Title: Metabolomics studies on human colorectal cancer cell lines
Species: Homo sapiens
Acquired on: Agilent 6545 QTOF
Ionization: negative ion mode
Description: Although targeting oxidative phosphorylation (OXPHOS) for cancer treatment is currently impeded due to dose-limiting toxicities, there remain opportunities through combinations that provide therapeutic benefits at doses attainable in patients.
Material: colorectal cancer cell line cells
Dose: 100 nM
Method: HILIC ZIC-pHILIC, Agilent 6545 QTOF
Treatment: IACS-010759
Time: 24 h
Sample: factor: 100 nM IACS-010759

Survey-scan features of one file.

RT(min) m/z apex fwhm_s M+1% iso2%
24.24 192.911 1.8e4 59 - -
24.24 273.883 1.5e4 63 - -
24.26 194.905 3.1e5 64 - -
24.26 350.860 1.2e4 58 - -
24.28 99.926 2.2e4 55 - -
24.29 99.938 1.2e4 54 - -
24.30 194.922 1.6e5 62 - -
24.30 116.941 6.1e4 57 - -
24.31 176.912 2.1e4 57 - -
24.32 116.928 1.3e5 58 - -
25.72 484.902 3.2e4 24 - -
25.80 328.944 1.2e4 150 - -
25.96 191.019 1.2e4 128 - -
26.03 328.923 2.5e4 153 - -
26.14 435.105 1.6e4 89 - -
26.50 388.912 1.4e4 33 - -
26.51 588.852 1.1e4 114 - -
27.02 388.890 2.7e4 161 - -
27.25 252.014 3.5e4 192 - -
27.26 435.105 2.1e4 34 - -
27.27 252.034 1.9e4 192 - -
27.30 485.879 2.7e4 145 - -
27.34 435.082 3.9e4 175 - -
27.36 406.900 2.7e5 175 21 -
27.44 406.922 1.4e5 174 - -
27.44 408.901 4.6e4 177 - -
27.44 486.878 2.4e4 141 - -
27.45 484.902 5.4e4 124 - -
27.45 562.856 3.0e4 120 31 -
27.47 466.867 1.5e4 139 - -
27.53 484.877 1.1e5 151 - -
27.56 435.105 2.1e4 43 - -
27.79 417.094 1.1e4 11 - -
27.86 411.089 2.5e4 70 - -
27.89 237.124 4.9e4 97 - -
27.96 237.142 2.5e4 95 - -
28.07 239.139 1.7e4 128 18 -
28.48 155.947 1.6e4 45 - -
28.48 173.974 1.4e4 47 - -
28.49 154.947 1.3e5 50 - -
28.50 154.962 6.6e4 49 - -
28.51 173.957 2.6e4 47 - -
28.54 136.951 1.6e4 47 - -
28.55 136.937 3.2e4 48 - -
28.55 174.957 1.9e4 47 - -
28.57 172.957 2.4e5 48 - -
28.58 172.973 1.2e5 49 - -
28.69 188.035 6.3e4 4 14 -
28.69 116.929 1.8e4 4 13 -
28.69 267.159 1.5e4 4 - -
28.69 293.176 1.4e4 8 15 -
28.69 176.895 1.4e4 4 - -
28.71 194.905 1.1e5 4 - -
28.71 406.900 7.5e4 4 20 17
28.71 144.045 6.3e4 4 10 -
28.71 194.922 5.1e4 4 18 9
28.71 272.882 3.9e4 5 24 47
28.71 406.923 3.8e4 4 21 -
28.71 144.060 3.2e4 4 11 -
28.71 188.051 3.1e4 4 - -
28.71 170.996 2.2e4 5 - -
28.71 230.985 2.2e4 5 - -
28.71 288.974 2.1e4 5 - -
28.71 223.170 2.0e4 5 23 -
28.71 238.978 2.0e4 5 - -
28.71 195.905 1.8e4 4 - -
28.71 272.902 1.8e4 5 - -
28.71 180.989 1.4e4 5 - -
28.71 130.992 1.3e4 5 - -
28.71 188.981 1.2e4 4 - -
28.72 484.878 5.0e4 5 27 22
28.72 475.863 3.3e4 5 - -
28.72 562.858 2.4e4 5 36 28
28.73 474.841 2.2e5 5 34 25
28.73 396.863 2.2e5 5 29 20
28.73 94.993 1.6e5 7 - -
28.73 414.877 1.2e5 5 28 21
28.73 474.866 1.2e5 5 - -
28.73 396.886 1.1e5 4 29 -
28.73 76.971 5.8e4 7 - -
28.73 456.831 5.6e4 5 34 26
28.73 395.867 5.3e4 4 - -
28.73 552.820 2.9e4 5 41 32
28.73 456.854 2.8e4 6 - -
28.73 76.981 2.7e4 8 - -
28.73 492.854 2.4e4 5 40 36
28.73 258.940 2.2e4 5 - -
28.73 588.848 2.1e4 5 39 34
28.73 570.834 1.9e4 5 47 35
28.73 96.976 1.7e4 16 - -
28.73 510.867 1.6e4 5 39 28
28.73 318.887 1.3e4 5 - -
28.73 666.826 1.3e4 5 41 35
28.73 455.835 1.3e4 5 - -
28.73 640.830 1.2e4 5 45 29
28.73 533.811 1.2e4 5 - -
28.73 257.924 1.2e4 7 - -
28.74 94.981 3.0e5 7 - -
28.74 336.897 2.5e5 5 24 15
28.74 336.918 1.3e5 5 - -
